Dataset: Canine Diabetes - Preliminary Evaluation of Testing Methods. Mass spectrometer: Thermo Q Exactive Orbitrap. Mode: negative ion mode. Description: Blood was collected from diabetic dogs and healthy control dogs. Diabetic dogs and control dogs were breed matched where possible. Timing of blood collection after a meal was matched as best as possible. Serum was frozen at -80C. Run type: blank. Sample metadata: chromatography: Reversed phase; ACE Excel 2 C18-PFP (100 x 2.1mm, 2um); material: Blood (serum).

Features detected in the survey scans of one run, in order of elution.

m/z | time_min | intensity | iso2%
231.9315 | 11.30 | 1.0e5 | -
356.1326 | 11.30 | 5.4e4 | -
189.9315 | 11.30 | 9.3e4 | -
272.1865 | 11.30 | 4.2e4 | -
187.1338 | 11.31 | 1.1e5 | -
237.1131 | 11.31 | 4.0e4 | -
280.1684 | 11.32 | 5.1e4 | -
188.9331 | 11.32 | 4.9e4 | -
188.9515 | 11.33 | 9.5e4 | 70
349.1403 | 11.33 | 1.8e5 | -
94.9247 | 11.34 | 4.5e4 | -
90.9332 | 11.34 | 4.4e4 | -
343.2601 | 11.34 | 6.0e4 | -
229.1443 | 11.34 | 3.6e4 | -
221.0818 | 11.35 | 9.9e4 | -
146.9234 | 11.36 | 3.1e5 | -
136.8946 | 11.37 | 6.1e4 | -
317.1141 | 11.37 | 3.8e4 | -
145.9417 | 11.37 | 6.7e4 | -
192.9286 | 11.38 | 2.9e5 | -
258.9156 | 11.38 | 8.3e4 | -
102.9333 | 11.38 | 5.7e4 | -
148.9188 | 11.38 | 1.2e5 | -
194.9242 | 11.38 | 1.2e5 | -
827.5634 | 11.38 | 4.7e4 | -
152.0354 | 11.38 | 4.6e4 | -
146.9660 | 11.39 | 1.3e5 | -
329.2331 | 11.39 | 2.5e5 | -
239.1291 | 11.39 | 3.9e4 | -
172.8675 | 11.40 | 6.7e4 | -
126.8810 | 11.40 | 6.7e4 | -
348.1668 | 11.40 | 4.2e4 | -
119.0363 | 11.40 | 4.0e4 | -
170.8708 | 11.41 | 1.1e5 | -
390.0696 | 11.41 | 6.3e4 | -
384.0535 | 11.41 | 5.9e4 | -
119.0251 | 11.41 | 5.7e4 | -
412.0559 | 11.41 | 4.3e4 | -
325.0836 | 11.41 | 4.2e4 | -
135.0200 | 11.41 | 3.4e4 | -
133.0410 | 11.41 | 3.3e4 | -
349.1022 | 11.41 | 2.5e5 | -
323.0853 | 11.41 | 1.3e5 | -
462.0695 | 11.41 | 1.2e5 | -
348.0856 | 11.41 | 4.4e4 | -
681.1953 | 11.41 | 4.3e4 | -
619.2239 | 11.41 | 1.4e5 | -
468.0855 | 11.41 | 6.6e4 | -
324.0790 | 11.42 | 3.0e5 | -
366.0496 | 11.42 | 9.9e4 | -
631.1820 | 11.42 | 3.2e4 | -
389.9961 | 11.42 | 2.7e5 | -
613.2078 | 11.42 | 2.5e5 | -
362.1001 | 11.42 | 2.4e5 | -
838.3521 | 11.42 | 2.4e5 | -
832.3327 | 11.42 | 1.7e5 | -
391.9930 | 11.42 | 1.6e5 | -
410.0535 | 11.42 | 1.5e5 | -
360.1113 | 11.42 | 1.5e5 | -
118.0661 | 11.42 | 1.2e5 | -
620.2286 | 11.42 | 9.1e4 | -
189.7740 | 11.42 | 8.7e4 | -
619.1508 | 11.42 | 7.7e4 | -
88.9876 | 11.43 | 3.0e5 | -
189.7777 | 11.43 | 1.3e5 | -
871.3465 | 11.43 | 9.0e4 | -
311.1854 | 11.43 | 6.9e4 | -
629.1807 | 11.43 | 4.0e4 | -
130.0412 | 11.43 | 3.2e5 | -
131.0361 | 11.43 | 2.9e5 | -
136.0517 | 11.43 | 2.4e5 | -
121.0519 | 11.43 | 2.0e5 | -
134.0362 | 11.43 | 2.0e5 | -
120.0566 | 11.43 | 1.9e5 | -
124.0516 | 11.43 | 1.8e5 | -
132.0568 | 11.43 | 1.7e5 | -
118.0410 | 11.43 | 1.7e5 | -
401.1842 | 11.43 | 1.7e5 | -
108.0202 | 11.43 | 1.7e5 | -
152.0462 | 11.43 | 1.5e5 | -
157.0524 | 11.43 | 1.5e5 | -
190.3238 | 11.43 | 1.3e5 | -
133.0521 | 11.43 | 1.3e5 | -
161.0470 | 11.43 | 1.2e5 | -
107.0249 | 11.43 | 1.2e5 | -
164.0469 | 11.43 | 1.1e5 | -
111.0199 | 11.43 | 1.1e5 | -
123.0563 | 11.43 | 1.1e5 | -
150.0671 | 11.43 | 1.0e5 | -
172.0629 | 11.43 | 9.4e4 | -
140.0464 | 11.43 | 9.2e4 | -
143.0357 | 11.43 | 7.5e4 | -
141.0310 | 11.43 | 7.4e4 | -
123.9021 | 11.43 | 6.7e4 | -
146.0611 | 11.43 | 3.8e4 | -
166.0625 | 11.43 | 3.6e4 | -
125.8998 | 11.43 | 3.6e4 | -
877.3608 | 11.43 | 1.4e5 | -
311.1324 | 11.43 | 4.2e4 | -
315.1805 | 11.44 | 3.1e5 | -
916.3711 | 11.44 | 1.7e5 | -
98.9954 | 11.44 | 1.2e5 | -
658.2352 | 11.44 | 8.9e4 | -
164.8359 | 11.44 | 1.7e5 | -
93.0074 | 11.44 | 1.2e5 | -
652.2182 | 11.44 | 1.1e5 | -
910.3542 | 11.44 | 1.0e5 | -
388.1132 | 11.44 | 1.9e5 | -
645.2318 | 11.44 | 7.0e4 | -
431.0044 | 11.45 | 1.3e5 | -
463.9764 | 11.45 | 3.7e4 | -
949.3679 | 11.45 | 2.5e5 | 18
100.0034 | 11.45 | 2.3e5 | -
692.2333 | 11.45 | 8.9e4 | -
185.0600 | 11.45 | 4.3e4 | -
157.0770 | 11.45 | 3.7e4 | -
933.4018 | 11.45 | 3.2e5 | -
116.0502 | 11.45 | 1.6e5 | -
965.3376 | 11.45 | 9.9e4 | -
185.0717 | 11.45 | 7.5e4 | -
450.0681 | 11.45 | 3.4e4 | -
319.1301 | 11.46 | 1.6e5 | -
399.1221 | 11.46 | 3.3e5 | -
306.1425 | 11.46 | 2.7e5 | -
691.2310 | 11.46 | 1.9e5 | -
303.6852 | 11.46 | 9.1e4 | -
229.4228 | 11.46 | 9.0e4 | -
697.1732 | 11.46 | 9.0e4 | -
232.0699 | 11.46 | 8.6e4 | -
366.1313 | 11.46 | 8.5e4 | -
228.6978 | 11.46 | 5.0e4 | -
302.5776 | 11.46 | 5.0e4 | -
172.0625 | 11.46 | 3.5e4 | -
449.0651 | 11.46 | 1.9e5 | -
697.2435 | 11.46 | 1.1e5 | -
707.2002 | 11.46 | 8.4e4 | -
699.1720 | 11.46 | 7.6e4 | -
423.0942 | 11.46 | 7.2e4 | -
967.3376 | 11.46 | 6.8e4 | -
363.0911 | 11.47 | 2.1e5 | -
429.0061 | 11.47 | 1.8e5 | -
501.0806 | 11.47 | 1.0e5 | -
155.1076 | 11.47 | 6.1e4 | -
759.2164 | 11.47 | 5.0e4 | -
451.0663 | 11.47 | 9.5e4 | -
423.0641 | 11.47 | 5.0e4 | -
417.1302 | 11.47 | 3.5e4 | -
439.1092 | 11.48 | 3.3e5 | -
172.8675 | 11.48 | 8.7e4 | -
82.9714 | 11.48 | 7.5e4 | -
507.0952 | 11.48 | 5.9e4 | -
144.9919 | 11.48 | 5.7e4 | -
387.0973 | 11.48 | 3.2e4 | -
170.8708 | 11.48 | 1.3e5 | -
126.8810 | 11.48 | 5.6e4 | -
128.8778 | 11.48 | 5.2e4 | -
119.0251 | 11.48 | 5.1e4 | -
187.0976 | 11.48 | 3.5e4 | -
517.0522 | 11.48 | 3.5e4 | -
213.0152 | 11.49 | 1.2e5 | -
197.9631 | 11.49 | 1.3e5 | -
196.0250 | 11.49 | 9.1e4 | -
248.9798 | 11.49 | 4.9e4 | -
90.9799 | 11.50 | 3.7e4 | -
178.9489 | 11.51 | 7.4e4 | -
164.9569 | 11.51 | 6.7e4 | -
265.1422 | 11.51 | 6.0e4 | -
127.0513 | 11.51 | 4.3e4 | -
146.9610 | 11.51 | 1.2e5 | -
183.1025 | 11.51 | 3.2e4 | -
94.9804 | 11.52 | 3.4e4 | -
387.2863 | 11.52 | 2.0e5 | -
166.9243 | 11.53 | 1.2e5 | -
115.0148 | 11.53 | 3.5e4 | -
304.9139 | 11.54 | 5.7e4 | -
320.8865 | 11.55 | 3.5e4 | -
331.2490 | 11.55 | 8.2e4 | -
232.9146 | 11.55 | 6.6e4 | -
378.9181 | 11.56 | 3.5e4 | -
270.2073 | 11.56 | 7.2e4 | -
310.9309 | 11.57 | 9.5e4 | -
201.1496 | 11.57 | 8.2e4 | -
88.9877 | 11.58 | 2.3e5 | -
136.0516 | 11.58 | 1.5e5 | -
107.0442 | 11.58 | 1.1e5 | -
88.0036 | 11.58 | 8.2e4 | -
95.0248 | 11.58 | 6.0e4 | -
159.0673 | 11.58 | 4.2e4 | -
121.0408 | 11.58 | 4.0e4 | -
104.0252 | 11.58 | 3.9e4 | -
97.0404 | 11.58 | 3.7e4 | -
137.0357 | 11.58 | 3.6e4 | -
82.0294 | 11.58 | 3.4e4 | -
90.0095 | 11.58 | 3.2e4 | -
158.9785 | 11.59 | 1.4e5 | -
125.0356 | 11.60 | 6.4e4 | -
175.0623 | 11.60 | 4.6e4 | -
138.0673 | 11.60 | 4.3e4 | -
113.0355 | 11.60 | 5.5e4 | -
75.0082 | 11.60 | 4.2e4 | -
